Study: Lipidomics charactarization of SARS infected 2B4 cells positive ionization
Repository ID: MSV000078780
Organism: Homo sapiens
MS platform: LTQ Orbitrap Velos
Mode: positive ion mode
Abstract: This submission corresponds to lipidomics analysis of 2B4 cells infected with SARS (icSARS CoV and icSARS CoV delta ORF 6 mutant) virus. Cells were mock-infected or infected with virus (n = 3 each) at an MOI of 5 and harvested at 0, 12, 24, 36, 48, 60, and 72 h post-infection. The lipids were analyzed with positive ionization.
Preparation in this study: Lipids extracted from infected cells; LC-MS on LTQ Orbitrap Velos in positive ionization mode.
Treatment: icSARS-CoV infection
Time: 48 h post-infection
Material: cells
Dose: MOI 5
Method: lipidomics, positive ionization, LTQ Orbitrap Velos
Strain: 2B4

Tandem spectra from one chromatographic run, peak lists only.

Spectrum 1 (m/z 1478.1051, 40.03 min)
1419.074 [92]
941.676 [60]
929.612 [40]
915.598 [30]
903.649 [48]
772.614 [145]
760.594 [93]
759.581 [20]
758.591 [999]
747.361 [28]
746.583 [740]
734.603 [124]
732.582 [642]
720.578 [834]

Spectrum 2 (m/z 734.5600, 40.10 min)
186.037 [114]
185.016 [280]
184.031 [999]

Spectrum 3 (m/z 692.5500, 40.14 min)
636.479 [62]
551.538 [29]
452.320 [31]
451.309 [35]
186.041 [109]
185.019 [255]
184.025 [999]

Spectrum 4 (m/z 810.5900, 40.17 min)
669.596 [26]
625.561 [23]
528.298 [37]
186.025 [29]
185.009 [122]
184.030 [999]

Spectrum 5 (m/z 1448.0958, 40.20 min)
1389.153 [55]
941.671 [77]
873.717 [44]
772.741 [151]
759.259 [39]
758.607 [999]
746.635 [35]
732.601 [82]
716.597 [111]
704.623 [129]
691.565 [26]
690.580 [832]

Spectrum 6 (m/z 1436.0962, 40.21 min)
1377.050 [58]
929.636 [89]
873.675 [44]
760.586 [158]
747.453 [25]
746.556 [999]
720.572 [59]
716.559 [67]
704.569 [131]
690.545 [831]

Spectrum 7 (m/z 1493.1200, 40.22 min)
1434.154 [65]
930.677 [75]
929.627 [54]
773.638 [42]
772.604 [49]
761.647 [181]
760.628 [167]
759.604 [38]
758.630 [22]
747.617 [979]
746.619 [999]
735.637 [21]
734.664 [36]
733.637 [37]
721.649 [27]
720.584 [43]

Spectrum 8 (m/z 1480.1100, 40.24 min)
1421.094 [195]
973.597 [57]
943.711 [27]
942.695 [33]
931.657 [36]
930.744 [36]
917.664 [34]
916.724 [43]
873.770 [24]
804.689 [128]
790.584 [999]
774.675 [81]
773.679 [93]
772.679 [55]
762.646 [69]
761.631 [116]
760.598 [391]
759.603 [560]
758.560 [303]
748.587 [539]
747.593 [896]
746.583 [598]
736.645 [40]
735.585 [79]
734.574 [493]
733.574 [800]
732.596 [476]
722.563 [242]
721.559 [452]
720.574 [293]
707.685 [23]
704.662 [79]
690.563 [708]

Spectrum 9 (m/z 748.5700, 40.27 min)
186.077 [100]
185.076 [255]
184.072 [999]

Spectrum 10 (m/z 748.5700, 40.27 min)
730.475 [104]
390.256 [446]
388.227 [82]
385.344 [32]
364.242 [98]
359.257 [124]
186.011 [114]
185.014 [286]
184.002 [999]

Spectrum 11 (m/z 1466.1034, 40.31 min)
1407.170 [47]
929.670 [56]
903.645 [49]
760.654 [158]
759.709 [45]
758.709 [27]
748.718 [21]
747.611 [42]
746.627 [999]
734.624 [169]
733.590 [72]
732.717 [56]
720.592 [879]
707.640 [24]
706.657 [36]

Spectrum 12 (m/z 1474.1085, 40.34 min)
1415.182 [86]
967.686 [69]
941.691 [26]
873.676 [46]
798.665 [139]
785.348 [26]
784.631 [999]
783.711 [46]
782.612 [27]
772.620 [39]
758.617 [295]
742.702 [32]
730.699 [29]
716.600 [280]
704.610 [99]
692.587 [23]
691.596 [38]
690.585 [750]

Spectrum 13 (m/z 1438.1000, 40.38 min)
1379.115 [149]
931.780 [55]
930.672 [74]
929.693 [44]
916.657 [79]
915.564 [50]
889.715 [27]
875.694 [37]
874.736 [48]
873.764 [21]
832.795 [22]
762.568 [87]
761.609 [154]
760.642 [95]
748.634 [519]
747.610 [999]
746.603 [721]
733.657 [71]
732.585 [331]
722.662 [39]
721.644 [65]
720.592 [100]
718.594 [113]
717.638 [76]
716.646 [42]
706.585 [312]
705.650 [160]
704.710 [54]
692.589 [722]
691.575 [746]
690.574 [459]

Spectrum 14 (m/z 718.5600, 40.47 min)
700.538 [23]
577.530 [159]
576.534 [24]
185.988 [31]
184.978 [124]
184.018 [999]

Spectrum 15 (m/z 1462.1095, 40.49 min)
1403.138 [94]
955.814 [39]
942.794 [22]
929.771 [70]
899.699 [51]
786.701 [65]
772.617 [381]
760.678 [113]
758.680 [25]
747.545 [28]
746.588 [999]
742.721 [22]
730.598 [154]
716.573 [937]
704.702 [67]
690.576 [319]

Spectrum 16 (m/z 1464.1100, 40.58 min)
1405.170 [134]
957.088 [26]
942.729 [134]
941.611 [60]
931.840 [31]
930.686 [110]
929.724 [86]
915.708 [35]
901.754 [52]
788.523 [36]
786.620 [65]
774.613 [140]
773.714 [154]
772.613 [504]
762.738 [63]
761.745 [115]
760.673 [87]
759.566 [73]
758.625 [473]
748.681 [300]
747.645 [679]
746.616 [999]
732.602 [945]
731.636 [112]
730.591 [40]
720.677 [46]
719.643 [35]
718.611 [839]
717.556 [552]
716.661 [232]
706.640 [387]
705.674 [84]
704.555 [31]
692.609 [399]
691.654 [197]
690.643 [136]

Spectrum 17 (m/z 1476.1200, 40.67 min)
1417.158 [136]
967.730 [100]
955.749 [22]
941.724 [45]
875.478 [41]
799.638 [25]
798.663 [135]
786.655 [254]
785.646 [360]
784.661 [864]
783.662 [31]
777.788 [29]
774.598 [21]
773.744 [48]
772.674 [126]
760.696 [163]
759.674 [236]
758.590 [225]
746.698 [56]
744.614 [42]
743.701 [31]
732.769 [73]
732.071 [23]
730.665 [105]
718.613 [335]
717.610 [211]
716.645 [140]
706.731 [117]
705.680 [32]
704.764 [38]
703.711 [21]
694.584 [27]
693.659 [38]
692.608 [999]
691.568 [219]
690.616 [149]

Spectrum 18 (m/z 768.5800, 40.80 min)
709.499 [512]
628.181 [51]
627.545 [999]
626.589 [144]
625.542 [81]
585.531 [98]
528.367 [47]
527.357 [65]
526.374 [24]
186.022 [57]
185.012 [187]
184.015 [972]

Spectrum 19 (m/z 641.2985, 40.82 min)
624.320 [999]
623.659 [179]
622.588 [32]
585.475 [778]
584.447 [69]
570.546 [23]
529.357 [53]
340.026 [237]
267.246 [668]
249.229 [40]

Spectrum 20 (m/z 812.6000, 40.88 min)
794.645 [20]
769.491 [40]
753.502 [130]
725.595 [22]
671.561 [37]
627.540 [308]
185.974 [65]
184.984 [207]
183.997 [999]

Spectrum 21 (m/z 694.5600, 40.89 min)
186.077 [127]
185.076 [277]
184.072 [999]
124.999 [38]

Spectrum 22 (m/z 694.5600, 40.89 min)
638.443 [201]
637.508 [40]
186.007 [146]
185.022 [345]
184.026 [999]

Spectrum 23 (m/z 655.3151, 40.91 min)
638.204 [999]
636.579 [33]
599.385 [74]
598.408 [20]
531.470 [55]
509.565 [105]
371.249 [20]
339.943 [222]
281.209 [729]
263.209 [64]

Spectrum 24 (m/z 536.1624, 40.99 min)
415.034 [351]
359.027 [157]
355.068 [23]
344.974 [266]
341.016 [82]
326.964 [36]
299.060 [999]
281.050 [626]
264.267 [82]
252.267 [23]
239.094 [61]
225.042 [30]
223.062 [87]
221.083 [102]
167.055 [146]
149.044 [440]

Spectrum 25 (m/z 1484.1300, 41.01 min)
1425.216 [95]
975.733 [75]
950.814 [22]
949.646 [40]
901.750 [31]
875.628 [49]
806.639 [164]
794.696 [41]
793.606 [69]
792.637 [999]
791.854 [25]
781.629 [29]
780.627 [64]
768.624 [126]
767.635 [220]
766.615 [427]
732.647 [63]
718.606 [553]
717.646 [159]
716.592 [91]
706.609 [114]
693.658 [23]
692.598 [794]
691.641 [31]
690.668 [20]

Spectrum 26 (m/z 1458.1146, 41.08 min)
1399.118 [60]
949.655 [98]
875.733 [32]
780.627 [156]
768.624 [29]
767.604 [58]
766.608 [817]
742.605 [36]
716.548 [23]
706.619 [119]
692.604 [999]
691.606 [39]
690.662 [26]

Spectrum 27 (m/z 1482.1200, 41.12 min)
1423.137 [49]
949.709 [60]
899.707 [53]
792.612 [199]
790.687 [57]
780.663 [126]
766.605 [999]
730.612 [121]
716.606 [826]
704.710 [20]
692.594 [51]
690.592 [97]

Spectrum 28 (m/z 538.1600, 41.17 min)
417.032 [632]
416.034 [92]
415.034 [79]
361.025 [190]
359.028 [67]
357.062 [28]
346.972 [318]
345.975 [99]
344.973 [112]
343.014 [85]
342.014 [26]
341.016 [46]
328.964 [35]
301.057 [999]
300.061 [378]
299.060 [898]
283.047 [622]
282.051 [228]
281.050 [546]
265.271 [55]
264.267 [36]
241.088 [27]
239.093 [58]
225.057 [64]
224.062 [28]
223.063 [100]
222.085 [37]
221.084 [148]
169.051 [57]
167.055 [215]
151.041 [160]
150.043 [96]
149.044 [695]
91.057 [50]

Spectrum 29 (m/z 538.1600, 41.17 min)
521.742 [34]
521.100 [999]
520.011 [178]
505.093 [388]
504.146 [45]
282.984 [107]
282.008 [58]
281.016 [88]

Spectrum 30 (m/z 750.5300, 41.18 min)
732.562 [340]
609.549 [87]
390.258 [22]
387.258 [296]
386.270 [387]
385.261 [197]
366.253 [506]
365.259 [999]
364.259 [739]
267.253 [30]
266.255 [23]

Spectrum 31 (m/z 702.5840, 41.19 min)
606.486 [39]
522.521 [453]
500.939 [41]
449.060 [43]
409.336 [39]
366.867 [45]
302.958 [43]
302.305 [55]
300.999 [38]
285.059 [47]
284.294 [122]
269.307 [42]
248.746 [36]
234.819 [36]
228.073 [40]
213.153 [41]
200.164 [41]
184.072 [999]
179.121 [35]
169.160 [34]
139.091 [33]
99.876 [37]

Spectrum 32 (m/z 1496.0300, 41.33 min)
1437.104 [156]
976.748 [348]
975.815 [283]
963.625 [51]
899.844 [50]
887.817 [51]
854.765 [59]
828.712 [58]
818.828 [58]
806.858 [103]
804.685 [259]
794.703 [156]
793.832 [128]
792.712 [999]
790.574 [265]
780.631 [572]
778.770 [92]
775.670 [51]
766.659 [552]
762.688 [73]
761.648 [60]
754.629 [114]
750.649 [127]
749.692 [57]
747.841 [105]
738.889 [94]
730.685 [761]
718.774 [241]
716.670 [346]
706.613 [53]
705.632 [192]
704.692 [679]
703.670 [224]
692.565 [205]
690.578 [109]
678.478 [62]

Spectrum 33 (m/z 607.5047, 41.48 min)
589.514 [89]
552.262 [50]
551.331 [999]
495.278 [105]
309.177 [38]
281.259 [20]
279.859 [28]
279.210 [637]
277.192 [24]
267.152 [22]
261.270 [22]

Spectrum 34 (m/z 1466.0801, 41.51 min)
1466.087 [32]
1407.177 [157]
931.933 [51]
930.834 [62]
929.684 [52]
916.685 [55]
915.704 [28]
903.802 [46]
902.721 [37]
788.698 [22]
787.763 [71]
775.562 [28]
774.714 [266]
773.640 [336]
772.660 [136]
762.624 [63]
761.635 [220]
760.709 [170]
759.740 [92]
758.721 [46]
748.622 [386]
747.606 [706]
746.676 [424]
734.666 [306]
733.566 [341]
732.637 [257]
721.628 [36]
720.599 [719]
719.623 [999]
718.645 [531]
708.651 [37]
707.631 [91]
706.563 [83]
694.726 [135]
693.741 [345]
692.565 [251]

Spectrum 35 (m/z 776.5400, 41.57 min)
758.564 [300]
757.571 [23]
635.552 [87]
607.504 [29]
591.546 [59]
392.912 [29]
392.234 [503]
391.251 [999]
390.280 [709]
387.273 [234]
386.268 [348]
385.265 [186]
293.263 [21]
183.995 [35]

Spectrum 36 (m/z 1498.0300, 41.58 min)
1439.168 [98]
976.798 [62]
975.852 [35]
949.769 [78]
915.684 [102]
889.716 [46]
808.728 [21]
806.735 [88]
796.693 [27]
794.738 [36]
793.768 [106]
792.647 [455]
782.639 [177]
780.653 [168]
766.625 [999]
746.658 [100]
732.590 [955]
730.719 [34]
720.722 [38]
719.702 [28]
718.667 [63]
716.674 [83]
706.579 [263]
705.652 [62]
692.682 [24]
690.634 [24]

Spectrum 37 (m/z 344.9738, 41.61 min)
329.032 [149]
328.247 [59]
327.218 [600]
326.218 [66]
317.159 [30]
313.219 [999]
311.292 [23]
309.272 [35]
303.199 [54]
301.290 [65]
299.250 [69]
298.271 [158]
289.287 [180]
288.272 [259]
281.257 [31]
273.243 [42]
263.272 [28]
245.216 [51]
243.119 [35]
233.223 [172]
223.122 [50]
191.202 [27]
171.097 [21]

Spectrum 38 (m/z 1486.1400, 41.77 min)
1427.180 [91]
951.727 [90]
950.714 [22]
901.641 [50]
808.690 [31]
807.676 [24]
794.632 [173]
793.671 [52]
792.664 [56]
782.657 [163]
781.703 [33]
780.766 [24]
770.710 [47]
769.687 [110]
768.628 [999]
767.572 [212]
766.589 [158]
744.608 [135]
743.664 [21]
742.604 [93]
734.639 [28]
733.682 [43]
732.612 [119]
720.620 [230]
719.592 [298]
718.611 [984]
717.626 [48]
716.642 [27]
694.614 [57]
693.592 [90]
692.658 [119]

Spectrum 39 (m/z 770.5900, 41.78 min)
728.198 [40]
727.496 [999]
647.563 [107]
629.572 [227]
505.266 [37]
386.248 [56]
186.045 [82]
185.016 [239]
184.035 [972]

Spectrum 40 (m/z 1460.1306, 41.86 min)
1401.286 [60]
951.550 [35]
925.573 [37]
901.680 [33]
875.728 [31]
782.699 [42]
770.594 [22]
769.543 [26]
768.633 [364]
767.727 [53]
758.722 [21]
756.603 [107]
744.623 [171]
743.694 [67]
742.619 [553]
732.618 [92]
730.719 [23]
718.621 [999]
717.629 [53]
716.591 [118]
706.676 [55]
694.593 [25]
693.705 [54]
692.579 [314]
